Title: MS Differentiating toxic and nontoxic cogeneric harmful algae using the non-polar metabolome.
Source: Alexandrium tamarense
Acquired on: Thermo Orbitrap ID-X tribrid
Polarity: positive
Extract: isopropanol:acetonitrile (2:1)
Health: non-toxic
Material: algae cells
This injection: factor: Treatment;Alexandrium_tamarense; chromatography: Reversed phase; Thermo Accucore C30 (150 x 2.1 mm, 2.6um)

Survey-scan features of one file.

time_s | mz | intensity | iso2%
45 | 160.133 | 9.3e5 | -
45 | 203.062 | 7.9e5 | -
45 | 166.065 | 7.6e5 | -
45 | 453.845 | 7.4e5 | -
45 | 228.057 | 7.3e5 | -
45 | 680.425 | 7.3e5 | -
45 | 636.398 | 7.2e5 | -
45 | 181.108 | 6.9e5 | -
45 | 202.042 | 6.9e5 | -
45 | 198.005 | 6.6e5 | -
45 | 327.072 | 6.1e5 | -
45 | 592.372 | 5.8e5 | -
45 | 746.464 | 5.0e5 | -
45 | 724.451 | 4.9e5 | -
45 | 155.031 | 4.3e5 | -
45 | 548.346 | 3.8e5 | -
45 | 203.022 | 3.7e5 | -
45 | 438.953 | 3.1e5 | -
45 | 768.477 | 3.0e5 | -
45 | 380.994 | 2.8e5 | -
45 | 267.014 | 1.4e6 | 18
45 | 828.516 | 1.0e6 | -
45 | 335.002 | 8.9e5 | -
45 | 196.008 | 8.0e5 | -
45 | 658.411 | 7.6e5 | -
45 | 872.542 | 6.7e5 | -
45 | 324.973 | 5.6e5 | 52
45 | 657.367 | 5.2e5 | -
45 | 268.083 | 4.9e5 | -
45 | 322.976 | 4.7e5 | -
45 | 200.964 | 4.5e5 | -
45 | 423.275 | 4.4e5 | -
45 | 570.359 | 4.4e5 | -
45 | 701.393 | 4.3e5 | -
45 | 210.992 | 4.0e5 | -
45 | 446.986 | 3.7e5 | -
45 | 745.419 | 3.5e5 | -
45 | 231.049 | 3.5e5 | -
45 | 202.961 | 3.2e5 | -
45 | 382.932 | 3.1e5 | -
45 | 445.288 | 3.0e5 | -
45 | 172.133 | 3.0e5 | -
45 | 165.059 | 2.8e5 | -
46 | 740.464 | 2.8e6 | 6
46 | 349.183 | 2.8e6 | -
46 | 393.210 | 2.1e6 | -
46 | 331.008 | 2.1e6 | 99
46 | 305.157 | 2.0e6 | -
46 | 784.490 | 1.7e6 | -
46 | 245.067 | 1.7e6 | -
46 | 437.236 | 1.6e6 | -
46 | 481.262 | 1.5e6 | -
46 | 525.288 | 1.2e6 | -
46 | 569.314 | 1.2e6 | -
46 | 613.341 | 7.8e5 | -
46 | 629.314 | 7.8e5 | -
46 | 405.031 | 7.5e5 | -
46 | 407.028 | 6.9e5 | -
46 | 261.131 | 6.2e5 | -
46 | 287.012 | 5.9e5 | -
46 | 673.341 | 5.5e5 | -
46 | 916.569 | 5.0e5 | -
46 | 221.021 | 4.9e5 | -
46 | 180.095 | 4.5e5 | -
46 | 467.301 | 4.0e5 | -
46 | 277.045 | 3.8e5 | -
46 | 345.031 | 3.7e5 | -
46 | 526.333 | 3.3e5 | -
46 | 960.595 | 3.2e5 | -
46 | 555.354 | 3.1e5 | -
46 | 703.441 | 3.1e5 | -
46 | 365.157 | 1.6e6 | -
46 | 312.109 | 1.3e6 | -
46 | 453.210 | 1.3e6 | -
46 | 409.183 | 1.2e6 | -
46 | 200.165 | 1.2e6 | -
46 | 497.236 | 1.1e6 | -
46 | 541.262 | 1.0e6 | -
46 | 321.131 | 8.5e5 | -
46 | 585.288 | 8.1e5 | -
46 | 415.254 | 7.9e5 | -
46 | 455.017 | 7.6e5 | 85
46 | 489.314 | 6.2e5 | -
46 | 401.262 | 5.4e5 | -
46 | 539.304 | 5.1e5 | -
46 | 315.101 | 4.7e5 | -
46 | 179.074 | 4.6e5 | -
46 | 459.280 | 4.5e5 | -
46 | 322.138 | 4.2e5 | -
46 | 717.367 | 3.9e5 | -
46 | 511.327 | 3.3e5 | -
46 | 236.079 | 3.2e5 | -
46 | 217.105 | 3.1e5 | -
46 | 930.584 | 3.0e5 | -
47 | 467.225 | 2.8e6 | -
47 | 798.506 | 2.2e6 | -
47 | 371.228 | 2.1e6 | -
47 | 511.251 | 2.1e6 | -
47 | 363.199 | 2.0e6 | -
47 | 555.278 | 1.7e6 | -
